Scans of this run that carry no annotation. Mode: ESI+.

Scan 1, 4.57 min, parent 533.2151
strong (>30%): 142.938
medium (5-30%): 413.266 417.238 533.216
weak (<5%): 144.936 414.267 435.250

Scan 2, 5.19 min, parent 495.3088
strong (>30%): 495.310
medium (5-30%): 237.110 376.901 453.259

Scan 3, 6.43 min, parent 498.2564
strong (>30%): 184.073
medium (5-30%): 104.107 125.000 185.076 313.274 478.329 496.339
weak (<5%): 86.097

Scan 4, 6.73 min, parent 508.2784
strong (>30%): 184.073 447.223
medium (5-30%): 86.098 104.106 167.978 185.076 365.307 448.227 492.344 508.280

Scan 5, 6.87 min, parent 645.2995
strong (>30%): 286.990 465.236 645.304
medium (5-30%): 189.093 287.996 304.998 461.258 466.243 483.246
weak (<5%): 341.308

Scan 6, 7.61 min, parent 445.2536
strong (>30%): 377.266 443.336
medium (5-30%): 90.976 182.950 184.947 325.213 335.169 353.180 378.267
weak (<5%): 379.271

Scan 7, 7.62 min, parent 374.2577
strong (>30%): 131.002 319.193 337.206
medium (5-30%): 109.101 149.011 197.120 263.238 320.199 338.212 355.217

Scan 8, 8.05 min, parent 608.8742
strong (>30%): 325.211
medium (5-30%): 123.040 200.952 326.213
weak (<5%): 137.057 158.964 237.109 327.215 336.928 605.437

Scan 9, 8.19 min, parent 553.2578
strong (>30%): 553.254
medium (5-30%): 288.921
weak (<5%): 123.043 205.086 209.081 216.923 251.126 295.152 311.151 550.636

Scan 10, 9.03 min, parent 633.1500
strong (>30%): 633.150
medium (5-30%): 226.951
weak (<5%): 90.977 158.963 200.950 225.046 294.866 301.061 355.069 357.067

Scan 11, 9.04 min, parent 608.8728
strong (>30%): 200.952 355.068 605.477
medium (5-30%): 158.963 184.073 226.952 285.011 336.927 371.103 606.478

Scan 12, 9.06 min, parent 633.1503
strong (>30%): 633.150
medium (5-30%): 158.964 223.060 226.950
weak (<5%): 80.947 200.950 211.095 235.128 299.099 358.088

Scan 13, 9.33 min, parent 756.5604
strong (>30%): 756.562
medium (5-30%): 184.074 226.953
weak (<5%): 90.976 184.889 200.950 216.922 336.928 352.911 612.547

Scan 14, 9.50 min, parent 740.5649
strong (>30%): 740.565
medium (5-30%): 184.073 200.952
weak (<5%): 216.922 226.954 336.930 528.354 578.513 579.521 738.540

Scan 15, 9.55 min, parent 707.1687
strong (>30%): 184.073 707.170
medium (5-30%): 200.952 226.951
weak (<5%): 90.974 158.964 174.955 185.076 252.879 446.896

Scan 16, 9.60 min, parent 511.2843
strong (>30%): 142.938
medium (5-30%): 158.963 256.263 283.266
weak (<5%): 90.977 123.042 184.888 300.236 508.583 509.257

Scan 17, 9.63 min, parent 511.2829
strong (>30%): 142.938
medium (5-30%): 256.267 283.264 509.265
weak (<5%): 128.954 144.934 158.964 182.894 183.063 184.892

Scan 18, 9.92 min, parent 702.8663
strong (>30%): 184.073 226.951
medium (5-30%): 90.977 158.965 200.952 216.921 227.956 294.863 362.928 430.915

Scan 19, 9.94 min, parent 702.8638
strong (>30%): 158.964 184.074 226.951
medium (5-30%): 90.977 200.953 227.954 294.940 362.928 522.514
weak (<5%): 218.920

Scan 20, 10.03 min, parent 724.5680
strong (>30%): 200.952 216.923 226.951 724.570
medium (5-30%): 146.983 158.962 174.954 320.866 685.438 721.488

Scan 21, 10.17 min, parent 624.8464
strong (>30%): 622.029
medium (5-30%): 158.965 200.953 216.922 218.920 226.953 540.006 623.030
weak (<5%): 90.975 621.419

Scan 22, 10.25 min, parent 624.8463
strong (>30%): 226.952 622.028
medium (5-30%): 90.976 158.964 200.952 216.924 218.921 477.991 540.003 623.030

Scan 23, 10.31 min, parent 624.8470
strong (>30%): 226.951 622.029
medium (5-30%): 90.977 158.965 200.953 216.923 540.007 558.485 623.030
weak (<5%): 336.925

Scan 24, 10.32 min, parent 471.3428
strong (>30%): 104.992 200.953 471.343
medium (5-30%): 80.948 90.976 123.041 132.987 209.077 226.953 411.325

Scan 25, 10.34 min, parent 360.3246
strong (>30%): 90.977 158.964
medium (5-30%): 226.952

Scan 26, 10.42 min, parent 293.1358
strong (>30%): 90.977
medium (5-30%): 158.964 179.069 226.954 237.109
weak (<5%): 123.038 193.084 235.091 291.156

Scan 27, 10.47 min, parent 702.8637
strong (>30%): 226.952
medium (5-30%): 90.976 158.964 362.926 430.912 671.387
weak (<5%): 200.954 294.940

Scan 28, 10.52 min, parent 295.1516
strong (>30%): 90.976 158.964
medium (5-30%): 179.067 179.110 221.116 226.953 235.090 237.109 238.115 295.150

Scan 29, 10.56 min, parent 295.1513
strong (>30%): 90.977 158.962
medium (5-30%): 179.071 226.952 237.110 293.136
weak (<5%): 235.097 236.099

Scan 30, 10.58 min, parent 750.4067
strong (>30%): 709.381 710.383 711.380
medium (5-30%): 226.952 712.380
weak (<5%): 216.924

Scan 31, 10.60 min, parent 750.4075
strong (>30%): 709.381 710.385 711.380
medium (5-30%): 226.951 712.384
weak (<5%): 216.923

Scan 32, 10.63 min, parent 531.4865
strong (>30%): 531.486
medium (5-30%): 90.977 158.964 191.028 197.077 200.952 226.951 529.370
weak (<5%): 135.004 190.926

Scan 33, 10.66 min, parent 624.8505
strong (>30%): 216.923 226.951 622.031
medium (5-30%): 80.949 90.977 158.964 200.953 218.919 540.003 623.033

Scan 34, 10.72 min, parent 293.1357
strong (>30%): 90.976 158.965
medium (5-30%): 179.067 226.950 235.094 237.108

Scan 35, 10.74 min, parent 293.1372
strong (>30%): 90.977
medium (5-30%): 158.965 179.069 235.095 237.111 291.120
weak (<5%): 123.039 291.155 293.133

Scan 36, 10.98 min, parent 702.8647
strong (>30%): 226.952
medium (5-30%): 90.977 158.964 227.956 294.940 362.926 430.916
weak (<5%): 200.952

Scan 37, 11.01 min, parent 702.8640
strong (>30%): 226.952
medium (5-30%): 90.978 158.964 362.927 430.916
weak (<5%): 216.923 227.957 294.940

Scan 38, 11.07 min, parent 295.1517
strong (>30%): 90.977
medium (5-30%): 158.964 179.066 226.949 235.097 237.109 293.134 295.149
weak (<5%): 195.100 293.176

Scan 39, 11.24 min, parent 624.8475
strong (>30%): 158.964 216.923 226.951 622.029
medium (5-30%): 90.977 200.953 218.920 352.900 540.010 623.034

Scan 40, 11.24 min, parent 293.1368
strong (>30%): 90.977 158.964
medium (5-30%): 179.069 226.952 235.092 235.135 237.109 293.133
weak (<5%): 91.980 195.100

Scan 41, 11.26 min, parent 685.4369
strong (>30%): 685.437

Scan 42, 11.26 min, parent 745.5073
strong (>30%): 83.061 200.952 226.951
medium (5-30%): 90.977 158.964 336.927 404.913 685.439 686.445 709.392

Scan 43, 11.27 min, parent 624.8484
strong (>30%): 158.965 216.924 226.951 622.031
medium (5-30%): 90.977 200.953 218.919 352.898 540.004 623.033

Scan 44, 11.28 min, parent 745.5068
strong (>30%): 83.061 200.953 226.951 336.927
medium (5-30%): 90.977 158.965 216.926 404.916 685.436 709.378

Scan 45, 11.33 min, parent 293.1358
strong (>30%): 90.977 158.964
medium (5-30%): 179.068 226.953 237.110 293.136
weak (<5%): 221.114 235.131 291.119 291.192

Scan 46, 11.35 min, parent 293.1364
strong (>30%): 90.977 158.964
medium (5-30%): 123.042 179.068 226.951 235.092 237.107 293.136
weak (<5%): 195.101 291.125

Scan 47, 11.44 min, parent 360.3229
strong (>30%): 90.977 158.964
medium (5-30%): 226.951
weak (<5%): 227.954

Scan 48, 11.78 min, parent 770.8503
strong (>30%): 226.951
medium (5-30%): 90.977 158.964 294.941 362.926 430.913
weak (<5%): 227.955

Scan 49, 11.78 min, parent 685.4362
strong (>30%): 685.437
medium (5-30%): 158.966 200.951 216.924 226.951
weak (<5%): 90.976 123.040 137.058 343.225 683.632

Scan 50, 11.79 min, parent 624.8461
strong (>30%): 158.964 216.922 226.952 622.029
medium (5-30%): 90.976 200.952 209.077 218.922 539.999 623.028

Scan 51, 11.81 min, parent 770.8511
strong (>30%): 226.952
medium (5-30%): 158.964 294.940 362.926 430.913
weak (<5%): 90.977 227.956

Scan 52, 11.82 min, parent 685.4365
strong (>30%): 226.952 685.436
medium (5-30%): 90.976 158.963 193.085 197.078 200.957 216.926 336.925 683.641

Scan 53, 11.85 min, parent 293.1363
strong (>30%): 90.977 158.964
medium (5-30%): 123.042 163.074 179.068 221.119 235.093 237.111
weak (<5%): 226.952 293.133

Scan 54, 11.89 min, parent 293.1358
strong (>30%): 90.977 158.963
medium (5-30%): 179.068 226.951 235.093 237.107 291.157
weak (<5%): 123.042 195.103 293.138

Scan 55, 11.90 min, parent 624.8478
strong (>30%): 158.964 216.922 226.952 622.030
medium (5-30%): 90.978 200.951 218.920 352.900 540.004 623.032

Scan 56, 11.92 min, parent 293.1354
strong (>30%): 90.976 158.964
medium (5-30%): 179.068 235.133 237.110 293.137
weak (<5%): 91.982 195.097 226.953 291.158

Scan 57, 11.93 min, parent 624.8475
strong (>30%): 158.965 216.923 226.952 622.028
medium (5-30%): 90.978 200.952 218.920 352.896 540.005 623.030

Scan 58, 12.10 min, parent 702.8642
strong (>30%): 226.952
medium (5-30%): 158.965 184.075 294.941 362.926 430.912
weak (<5%): 200.953 291.903

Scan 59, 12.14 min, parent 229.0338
strong (>30%): 162.993 164.991 172.988 174.986
medium (5-30%): 144.982 163.996
weak (<5%): 146.980

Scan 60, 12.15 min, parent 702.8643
strong (>30%): 226.952
medium (5-30%): 90.977 158.964 294.939 362.926 430.913
weak (<5%): 227.956

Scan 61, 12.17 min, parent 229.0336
strong (>30%): 162.993 164.991 172.988
medium (5-30%): 90.977 144.982 174.986
weak (<5%): 146.982 163.996

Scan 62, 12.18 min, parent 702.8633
strong (>30%): 226.952
medium (5-30%): 90.976 158.964 362.926 430.914
weak (<5%): 227.955 294.938

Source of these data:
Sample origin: Mus musculus
Instrument: maXis
Preparation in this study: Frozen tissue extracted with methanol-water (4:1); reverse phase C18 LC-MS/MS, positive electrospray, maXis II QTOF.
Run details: sex: male; medium: normal chow; method: C18 reverse phase, ESI positive, maXis II; extract: methanol-water (4:1); material: colon; treatment: gavage of labeled Leu-CA; latitude and longitude as deposited: 32.88 N, 117.23 W
Data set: Isotopically Labeled Bile Acid Gavage Experiment
